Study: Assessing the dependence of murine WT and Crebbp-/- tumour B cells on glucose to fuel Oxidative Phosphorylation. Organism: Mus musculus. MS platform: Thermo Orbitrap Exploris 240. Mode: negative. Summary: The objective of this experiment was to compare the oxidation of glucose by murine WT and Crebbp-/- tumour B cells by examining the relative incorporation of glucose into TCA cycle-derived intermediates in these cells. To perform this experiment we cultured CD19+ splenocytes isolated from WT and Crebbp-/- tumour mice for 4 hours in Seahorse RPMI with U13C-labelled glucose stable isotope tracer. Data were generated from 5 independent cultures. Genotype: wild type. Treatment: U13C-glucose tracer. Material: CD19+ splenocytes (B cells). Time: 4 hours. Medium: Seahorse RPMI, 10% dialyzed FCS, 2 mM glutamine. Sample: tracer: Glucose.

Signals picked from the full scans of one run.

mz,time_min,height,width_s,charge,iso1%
376.371,15.42,3.8e4,5,-,-
355.873,15.44,6.0e5,6,-,-
375.869,15.44,5.4e5,7,-,-
628.771,15.44,5.0e5,6,1,10
840.699,15.44,4.5e5,5,1,12
734.735,15.44,3.1e5,6,-,-
681.753,15.44,1.8e5,5,-,-
701.748,15.44,1.3e5,5,-,-
787.716,15.44,1.3e5,4,-,-
754.730,15.44,9.8e4,4,-,-
670.760,15.44,8.9e4,5,-,-
342.883,15.44,8.0e4,6,-,-
776.725,15.44,6.3e4,5,-,-
606.789,15.44,6.0e4,5,-,-
356.374,15.44,5.7e4,5,-,-
723.743,15.44,5.3e4,4,3,204
765.736,15.44,4.4e4,5,-,-
458.829,15.44,3.3e4,4,-,-
95.986,15.45,6.5e5,4,-,-
178.934,15.45,6.1e5,5,-,-
456.834,15.45,6.0e5,8,-,-
522.806,15.45,4.9e5,7,-,-
562.799,15.45,2.7e5,7,-,-
856.673,15.45,2.6e5,5,-,-
648.766,15.45,1.8e5,4,-,-
575.788,15.45,1.7e5,5,-,-
636.757,15.45,1.5e5,5,-,-
656.753,15.45,1.4e5,4,-,-
595.784,15.45,1.3e5,5,-,-
469.824,15.45,1.3e5,6,-,-
742.722,15.45,1.2e5,4,-,-
500.824,15.45,1.1e5,7,-,-
689.740,15.45,1.0e5,4,-,-
186.104,15.45,8.8e4,119,-,-
795.705,15.45,8.2e4,4,-,-
762.717,15.45,7.7e4,4,-,-
302.891,15.45,7.5e4,8,-,-
120.972,15.45,7.0e4,233,-,-
625.766,15.45,6.9e4,4,-,-
668.763,15.45,5.5e4,7,-,-
710.734,15.45,4.6e4,4,-,-
160.949,15.47,6.4e5,4,-,-
363.860,15.47,3.3e5,6,-,-
644.744,15.47,3.2e5,5,-,-
383.856,15.47,2.9e5,5,-,-
750.709,15.47,1.9e5,6,-,-
578.773,15.47,1.7e5,6,-,-
477.811,15.47,1.2e5,5,-,-
697.727,15.47,1.1e5,4,-,-
583.775,15.47,1.0e5,5,-,-
686.734,15.47,6.4e4,4,-,-
684.737,15.47,4.9e4,4,-,-
394.860,15.47,4.1e4,6,-,-
328.888,15.47,3.8e4,9,-,-
424.829,15.48,3.8e5,5,1,18
472.808,15.48,3.5e5,6,-,-
538.780,15.48,3.3e5,6,-,-
371.847,15.48,1.9e5,6,-,-
872.647,15.48,1.6e5,5,-,-
516.798,15.48,1.4e5,7,-,-
766.683,15.48,1.3e5,6,-,-
391.843,15.48,1.1e5,6,-,-
485.798,15.48,9.6e4,5,-,-
652.731,15.48,8.5e4,4,-,-
284.898,15.48,8.4e4,9,-,-
611.758,15.48,8.2e4,4,-,-
591.762,15.48,8.0e4,5,-,-
622.763,15.48,5.4e4,4,-,-
366.844,15.50,6.7e5,8,-,-
660.718,15.50,1.9e5,5,-,-
594.747,15.50,1.3e5,6,-,-
888.621,15.50,1.2e5,5,-,-
782.657,15.50,1.1e5,6,-,-
368.842,15.50,9.4e4,8,-,-
493.785,15.50,8.0e4,5,1,46
638.737,15.50,7.9e4,4,-,-
607.736,15.50,7.1e4,4,-,-
399.830,15.50,6.9e4,4,-,-
410.834,15.50,5.9e4,6,-,-
668.705,15.50,5.7e4,4,-,-
474.806,15.50,5.5e4,6,-,-
288.896,15.50,5.5e4,8,-,-
700.711,15.50,4.5e4,5,-,-
554.754,15.51,2.7e5,6,-,-
488.782,15.51,2.4e5,7,-,-
440.803,15.51,2.3e5,5,1,35
532.772,15.51,1.8e5,7,-,-
676.692,15.51,1.4e5,6,-,-
379.833,15.51,1.2e5,6,-,-
610.721,15.51,1.0e5,6,-,-
654.711,15.51,8.4e4,7,-,-
490.780,15.51,5.4e4,6,-,-
800.630,15.51,5.0e4,4,-,-
616.755,15.51,4.7e4,4,-,-
556.752,15.51,4.1e4,6,-,-
684.679,15.51,4.1e4,5,-,-
534.770,15.51,3.3e4,4,-,-
448.790,15.53,6.7e5,8,1,10
382.818,15.53,5.1e5,20,-,-
200.942,15.53,2.4e5,14,-,-
570.728,15.53,2.2e5,8,-,-
798.631,15.53,1.2e5,5,-,-
384.816,15.53,1.1e5,20,-,-
814.605,15.53,9.5e4,7,-,-
387.820,15.53,8.2e4,5,1,35
501.772,15.53,6.5e4,5,1,42
572.726,15.53,6.3e4,6,-,-
631.697,15.53,5.7e4,4,1,54
509.759,15.53,5.4e4,7,-,-
632.728,15.53,5.3e4,8,-,-
180.932,15.53,4.7e4,12,-,-
776.648,15.53,4.4e4,5,-,-
344.862,15.53,4.0e4,9,-,-
510.758,15.53,3.4e4,5,-,-
548.746,15.55,1.9e5,16,-,-
504.757,15.55,1.7e5,17,-,-
426.808,15.55,1.1e5,17,-,-
456.777,15.55,1.1e5,8,-,-
830.579,15.55,9.5e4,9,-,-
692.666,15.55,9.1e4,8,-,-
304.870,15.55,9.0e4,22,-,-
670.685,15.55,9.0e4,9,-,-
626.695,15.55,6.6e4,9,-,-
395.807,15.55,5.7e4,4,-,-
506.754,15.55,5.3e4,7,-,-
792.623,15.55,5.2e4,8,-,-
816.603,15.55,5.0e4,6,-,-
517.746,15.55,4.2e4,4,-,-
750.631,15.55,3.9e4,5,-,-
388.852,15.55,3.7e4,10,-,-
525.733,15.55,3.6e4,5,-,-
628.691,15.55,3.4e4,6,-,-
694.664,15.55,3.2e4,6,-,-
464.764,15.56,5.0e5,17,1,9
156.952,15.56,2.2e5,14,-,-
262.878,15.56,1.5e5,22,-,-
708.640,15.56,9.2e4,13,-,-
140.940,15.56,7.6e4,15,-,-
648.703,15.56,7.3e4,13,-,-
588.700,15.56,6.7e4,14,-,-
457.776,15.56,6.4e4,8,-,-
550.744,15.56,5.7e4,9,-,-
526.764,15.56,5.6e4,10,-,-
172.917,15.56,5.5e4,41,-,-
222.885,15.58,3.1e5,15,-,-
194.908,15.58,1.9e5,11,-,-
564.720,15.58,1.8e5,14,1,16
586.702,15.58,1.8e5,15,-,-
686.659,15.58,8.6e4,13,-,-
404.826,15.58,7.9e4,18,-,-
545.742,15.58,4.9e4,10,-,-
184.929,15.58,4.8e4,14,-,-
848.551,15.58,4.8e4,12,-,-
832.577,15.58,4.8e4,9,-,-
808.597,15.58,4.6e4,12,-,-
282.888,15.58,4.2e4,11,-,-
595.720,15.58,4.1e4,7,-,-
642.669,15.58,4.1e4,12,-,-
688.657,15.58,3.7e4,12,-,-
748.659,15.58,3.6e4,9,-,-
596.719,15.58,3.5e4,8,-,-
86.985,15.58,3.5e4,14,-,-
360.836,15.58,3.3e4,12,-,-
482.735,15.59,1.5e5,12,-,-
520.730,15.59,1.2e5,15,-,-
74.968,15.59,1.0e5,13,-,-
846.553,15.59,8.3e4,12,-,-
216.916,15.59,8.1e4,12,-,-
680.650,15.59,6.6e4,9,-,-
504.782,15.59,5.7e4,14,-,-
604.674,15.59,5.7e4,12,-,-
553.729,15.59,5.1e4,11,-,-
704.631,15.59,4.0e4,8,-,-
726.613,15.59,3.8e4,10,-,-
606.712,15.59,3.3e4,10,-,-
644.666,15.59,3.2e4,12,-,-
198.905,15.61,5.6e5,11,-,-
154.915,15.61,4.7e5,10,-,-
398.792,15.61,4.3e5,14,-,-
480.738,15.61,3.9e5,13,-,-
320.844,15.61,2.3e5,14,-,-
278.852,15.61,1.9e5,13,-,-
580.694,15.61,1.6e5,11,-,-
602.676,15.61,1.4e5,12,-,-
141.974,15.61,9.0e4,12,-,-
200.903,15.61,8.5e4,11,-,-
294.826,15.61,8.1e4,9,-,-
156.914,15.61,8.1e4,8,-,-
536.704,15.61,7.4e4,11,-,-
338.815,15.61,6.8e4,10,-,-
130.975,15.61,6.3e4,15,-,-
298.862,15.61,5.7e4,11,-,-
862.527,15.61,5.4e4,11,-,-
221.891,15.61,5.0e4,15,-,-
740.588,15.61,4.9e4,9,-,-
826.569,15.61,4.2e4,8,-,-
503.751,15.61,3.9e4,11,-,-
598.666,15.61,3.7e4,8,-,-
742.586,15.61,3.7e4,9,-,-
511.738,15.61,3.7e4,10,-,-
604.739,15.61,3.6e4,11,-,-
554.728,15.61,3.6e4,9,-,-
623.685,15.61,3.6e4,7,-,-
614.698,15.61,3.6e4,8,-,-
254.872,15.61,3.5e4,8,-,-
560.710,15.61,3.4e4,5,-,-
654.685,15.61,3.4e4,8,-,-
864.525,15.61,3.3e4,10,-,-
358.799,15.62,5.8e5,12,1,4
292.828,15.62,2.9e5,11,-,-
336.817,15.62,2.5e5,10,-,-
414.766,15.62,2.4e5,11,-,-
496.712,15.62,1.8e5,11,-,-
374.773,15.62,1.6e5,9,-,-
442.782,15.62,1.5e5,15,-,-
420.800,15.62,1.4e5,12,-,-
458.756,15.62,1.4e5,11,-,-
436.774,15.62,1.1e5,9,-,-
400.790,15.62,1.1e5,15,-,-
416.764,15.62,8.9e4,10,-,-
498.710,15.62,8.3e4,10,-,-
618.650,15.62,8.1e4,9,-,-
596.668,15.62,7.8e4,8,-,-
702.633,15.62,7.7e4,11,-,-
724.614,15.62,6.4e4,12,-,-
260.906,15.62,6.1e4,8,-,-
824.571,15.62,5.9e4,10,-,-
376.771,15.62,5.7e4,8,-,-
322.842,15.62,5.4e4,12,-,-
561.716,15.62,5.2e4,8,-,-
626.720,15.62,5.2e4,13,-,-
172.926,15.62,5.2e4,10,-,-
718.606,15.62,4.8e4,9,-,-
645.698,15.62,4.7e4,7,-,-
422.798,15.62,4.7e4,11,-,-
840.546,15.62,4.6e4,8,-,-
802.588,15.62,4.5e4,8,-,-
603.707,15.62,4.5e4,8,-,-
472.751,15.62,4.4e4,12,-,-
710.638,15.62,4.2e4,14,-,-
620.713,15.62,4.0e4,8,-,-
156.991,15.62,3.6e4,10,-,-
473.750,15.62,3.6e4,10,-,-
666.674,15.62,3.6e4,9,-,-
536.730,15.62,3.5e4,8,-,-
878.500,15.62,3.5e4,7,-,-
512.737,15.62,3.5e4,7,-,-
660.667,15.62,3.3e4,8,-,-
619.681,15.62,3.3e4,5,-,-
612.693,15.62,3.3e4,8,-,-
664.677,15.64,9.1e4,11,-,-
119.002,15.64,7.8e4,12,-,-
642.695,15.64,7.8e4,10,-,-
520.756,15.64,6.8e4,11,-,-
558.712,15.64,5.8e4,9,-,-
430.740,15.64,5.7e4,9,-,-
786.614,15.64,5.4e4,12,-,-
460.754,15.64,4.7e4,10,-,-
522.728,15.64,4.5e4,13,-,-
764.632,15.64,4.0e4,10,-,-
438.772,15.64,4.0e4,8,-,-
620.648,15.64,4.0e4,9,-,-
538.702,15.64,3.4e4,11,-,-
162.954,15.64,3.3e4,14,-,-
682.649,15.64,3.3e4,8,-,-
542.738,15.66,7.6e4,12,1,28
582.692,15.66,7.1e4,10,-,-
474.730,15.66,4.6e4,9,-,-
658.669,15.66,4.4e4,8,-,-
444.780,15.66,4.0e4,13,-,-
726.675,15.66,3.7e4,12,-,-
562.716,15.66,3.4e4,8,-,-
266.011,15.69,3.4e4,42,-,-
115.004,15.72,4.9e4,4,-,-
298.877,15.72,4.1e4,22,-,-
94.993,15.74,3.1e5,31,-,-
660.719,15.75,3.7e4,9,-,-
676.693,15.75,3.5e4,12,-,-
162.960,15.77,2.2e5,5,-,-
538.780,15.77,5.6e4,12,-,-
516.798,15.77,3.2e4,13,-,-
204.913,15.79,6.3e5,15,-,-
432.816,15.79,2.8e5,13,-,-
115.004,15.79,7.0e4,4,-,-
362.828,15.79,4.2e4,16,-,-
296.856,15.79,4.0e4,18,-,-
434.813,15.79,3.4e4,10,-,-
472.808,15.80,8.6e4,13,-,-
409.931,15.80,4.4e4,16,-,-
256.864,15.80,3.7e4,20,-,-
466.791,15.80,3.2e4,19,-,-
71.014,15.82,6.0e4,6,-,-
216.931,15.82,4.6e4,28,-,-
426.799,15.82,4.4e4,17,-,-
350.870,15.83,2.1e5,21,-,-
416.842,15.83,1.5e5,18,-,-
456.834,15.83,5.5e4,16,-,-
206.950,15.83,3.7e4,73,-,-
310.878,15.85,3.5e5,22,1,4
282.903,15.85,5.8e4,20,-,-
115.004,15.85,5.4e4,15,-,-
280.882,15.85,4.9e4,25,-,-
360.827,15.85,4.3e4,19,-,-
344.853,15.87,6.7e4,27,-,-
240.890,15.87,6.6e4,26,-,-
174.918,15.87,4.0e4,26,-,-
278.881,15.88,6.7e4,27,-,-
129.019,15.88,5.3e4,213,-,-
393.957,15.88,5.2e4,30,-,-
91.022,15.90,5.4e5,61,-,-
81.046,15.90,3.7e5,48,-,-
327.985,15.90,7.2e4,27,-,-
194.952,15.90,6.3e4,8,-,-
312.876,15.90,3.2e4,22,-,-
238.889,15.92,8.1e4,33,-,-
410.825,15.92,4.9e4,26,-,-
250.919,15.92,3.3e4,27,-,-
71.014,15.97,6.7e4,9,-,-
400.868,15.97,5.6e4,27,-,-
266.929,15.97,4.7e4,62,-,-
386.846,15.97,3.7e4,15,-,-
94.993,15.98,4.1e5,10,-,-
162.960,15.98,3.1e5,42,-,-
294.904,15.98,1.1e5,47,-,-
334.896,16.00,1.1e5,45,-,-
287.993,16.02,4.4e4,26,-,-
165.058,16.03,6.2e4,9,-,-
71.014,16.07,6.4e4,14,-,-
80.965,16.08,6.6e5,14,-,-
103.999,16.12,4.9e4,206,-,-
264.908,16.12,4.7e4,71,-,-
234.945,16.13,7.4e4,126,-,-
165.058,16.15,5.9e4,5,-,-
228.932,16.17,3.3e5,65,-,-
188.939,16.17,1.7e5,77,-,-
200.957,16.17,6.6e4,123,-,-
268.924,16.17,6.2e4,61,-,-
312.914,16.17,4.0e4,44,-,-
172.958,16.22,4.3e5,23,-,-
94.993,16.22,4.3e5,14,-,-
74.025,16.22,1.2e5,15,-,-
328.879,16.23,7.5e4,82,-,-
246.930,16.23,4.7e4,119,-,-
394.851,16.23,4.0e4,45,-,-
80.965,16.28,6.7e5,16,-,-
224.916,16.28,8.1e4,103,-,-
158.944,16.31,5.5e4,117,-,-
78.959,16.35,6.6e4,176,-,-
194.952,16.36,1.4e5,185,-,-
262.907,16.36,1.1e5,180,-,-
118.952,16.36,3.2e4,157,-,-
94.993,16.40,4.5e5,12,-,-
169.098,16.41,4.2e5,48,-,-
222.915,16.43,1.6e5,201,-,-
165.058,16.45,6.2e4,54,1,20
172.958,16.48,4.9e5,20,-,-
376.860,16.48,5.3e4,117,-,-
294.912,16.50,7.5e4,172,-,-
94.993,16.51,4.5e5,8,-,-
195.906,16.54,3.3e5,4,-,-
272.883,16.54,1.5e5,4,-,-
192.911,16.54,1.1e5,4,-,-
117.929,16.54,8.6e4,4,-,-
114.934,16.54,4.5e4,6,-,-
80.965,16.56,6.7e5,5,-,-
180.958,16.56,6.2e4,200,-,-
118.051,16.58,3.4e4,225,-,-
162.960,16.59,2.1e5,16,-,-
196.936,16.59,5.1e4,201,-,-
134.986,16.63,4.2e4,193,-,-
80.965,16.64,6.9e5,7,-,-
169.098,16.64,4.2e5,7,-,-
254.919,16.64,1.6e5,199,-,-
94.993,16.66,4.4e5,8,-,-
172.958,16.71,5.0e5,11,-,-
96.970,16.73,4.5e5,11,-,-
80.965,16.78,6.7e5,11,-,-
94.993,16.78,4.6e5,11,-,-
169.098,16.79,4.3e5,8,-,-
74.025,16.84,1.3e5,43,-,-
81.046,16.86,3.3e5,11,-,-
162.960,16.86,1.8e5,12,-,-
195.906,16.89,1.8e5,4,-,-
117.929,16.89,8.9e4,4,-,-
272.883,16.89,7.6e4,4,-,-
192.911,16.89,5.1e4,4,-,-
114.934,16.89,4.3e4,6,-,-
80.965,16.92,6.9e5,11,-,-
81.046,16.94,3.2e5,16,-,-
94.993,16.96,4.6e5,7,-,-
169.098,17.02,4.4e5,4,-,-
94.993,17.04,4.4e5,4,-,-
96.970,17.05,4.2e5,5,-,-
80.965,17.10,6.7e5,26,-,-
162.960,17.10,1.6e5,19,-,-
314.886,17.14,9.0e4,196,-,-
172.970,17.15,1.6e5,181,-,-
156.943,17.17,1.4e5,201,-,-
73.030,17.19,3.7e5,18,-,-
192.920,17.24,4.1e4,174,-,-
